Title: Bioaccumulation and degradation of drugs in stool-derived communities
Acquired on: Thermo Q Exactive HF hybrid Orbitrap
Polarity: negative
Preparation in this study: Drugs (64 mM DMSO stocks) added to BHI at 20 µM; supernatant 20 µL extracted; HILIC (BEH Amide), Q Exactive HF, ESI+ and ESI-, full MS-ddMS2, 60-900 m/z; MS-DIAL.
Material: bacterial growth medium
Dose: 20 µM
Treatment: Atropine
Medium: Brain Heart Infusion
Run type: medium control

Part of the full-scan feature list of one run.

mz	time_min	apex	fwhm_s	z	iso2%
315.093	2.66	1.1e6	3	-	-
436.157	2.66	1.0e6	2	-	-
209.066	2.66	9.9e5	5	-	-
163.024	2.66	6.5e5	4	-	-
215.114	2.66	3.8e5	2	-	-
171.040	2.66	3.5e5	2	-	-
202.072	2.66	3.2e5	2	-	-
218.067	2.66	1.6e5	2	-	-
438.210	2.67	1.3e6	2	-	-
278.981	2.67	1.1e6	2	-	-
156.066	2.67	1.0e6	2	-	-
281.114	2.67	9.7e5	2	-	-
332.183	2.67	7.6e5	2	-	-
354.141	2.67	6.8e5	2	-	-
310.097	2.67	4.0e5	5	-	-
545.237	2.67	1.9e5	2	-	-
133.042	2.67	1.8e5	3	-	-
424.194	2.67	1.4e6	2	-	-
227.104	2.67	1.3e6	2	-	-
316.115	2.67	1.3e6	2	-	-
116.928	2.67	1.3e6	6	-	-
188.092	2.67	1.2e6	4	-	-
348.124	2.67	1.2e6	2	-	-
626.299	2.67	1.2e6	2	1	-
410.130	2.67	9.9e5	2	-	-
229.046	2.67	9.9e5	2	-	-
262.086	2.67	9.4e5	2	-	-
85.028	2.67	9.2e5	5	-	-
68.995	2.67	9.1e5	16	-	-
330.077	2.67	8.9e5	2	-	-
329.183	2.67	8.1e5	2	-	-
458.188	2.67	7.1e5	2	-	-
196.072	2.67	7.1e5	2	-	-
131.034	2.67	6.4e5	2	-	-
424.032	2.67	6.3e5	2	-	-
265.094	2.67	5.8e5	2	-	-
178.384	2.67	5.5e5	2	-	-
284.045	2.67	5.4e5	2	-	-
454.205	2.67	5.4e5	2	-	-
383.167	2.67	5.1e5	2	-	-
357.251	2.67	5.0e5	2	-	-
191.764	2.67	5.0e5	3	-	-
190.279	2.67	4.9e5	3	-	-
317.098	2.67	4.9e5	3	-	-
417.199	2.67	4.4e5	2	-	-
89.779	2.67	4.1e5	2	-	-
314.100	2.67	4.0e5	2	-	-
431.215	2.67	3.8e5	4	-	-
443.215	2.67	3.7e5	3	-	-
206.056	2.67	3.6e5	2	-	-
440.081	2.67	3.5e5	2	-	-
89.781	2.67	3.0e5	2	-	-
61.278	2.67	2.4e5	5	-	-
243.018	2.67	2.4e5	7	-	-
456.247	2.67	2.4e5	3	-	-
246.111	2.67	2.3e5	5	-	-
410.179	2.67	2.3e5	2	-	-
486.258	2.67	2.2e5	2	-	-
72.992	2.67	1.9e5	3	-	-
226.120	2.67	1.8e5	3	-	-
398.205	2.67	1.7e5	6	-	-
490.167	2.67	1.5e5	2	-	-
345.104	2.68	1.4e6	2	-	-
279.099	2.68	1.3e6	2	-	-
278.125	2.68	1.2e6	3	1	-
504.148	2.68	1.2e6	2	-	-
470.152	2.68	9.9e5	2	-	-
525.231	2.68	8.5e5	2	-	-
560.240	2.68	8.5e5	2	-	-
129.018	2.68	8.4e5	6	-	-
522.231	2.68	8.0e5	2	-	-
284.136	2.68	7.0e5	2	-	-
130.050	2.68	6.1e5	4	-	-
371.266	2.68	5.6e5	4	-	-
484.215	2.68	5.3e5	2	-	-
498.231	2.68	5.2e5	2	-	-
234.062	2.68	3.9e5	3	-	-
338.136	2.68	3.7e5	2	-	-
283.152	2.68	3.6e5	2	-	-
218.103	2.68	3.6e5	2	-	-
333.016	2.68	3.4e5	2	-	-
289.141	2.68	3.0e5	8	-	-
573.268	2.68	2.9e5	5	-	-
351.087	2.68	2.8e5	4	-	-
529.263	2.68	2.8e5	3	-	-
272.077	2.68	2.7e5	2	-	-
191.974	2.68	2.5e5	5	-	-
357.142	2.68	2.1e5	3	-	-
490.252	2.68	2.1e5	2	-	-
354.105	2.68	2.0e5	3	-	-
498.256	2.68	1.8e5	4	-	-
263.071	2.69	1.0e6	2	-	-
544.263	2.69	8.4e5	2	-	-
155.046	2.69	6.0e5	2	-	-
446.142	2.69	4.6e5	2	-	-
436.192	2.69	3.1e5	3	-	-
392.118	2.69	2.5e5	2	-	-
61.032	2.69	2.1e5	2	-	-
344.056	2.69	1.6e5	3	-	-
315.168	2.69	1.3e6	5	-	-
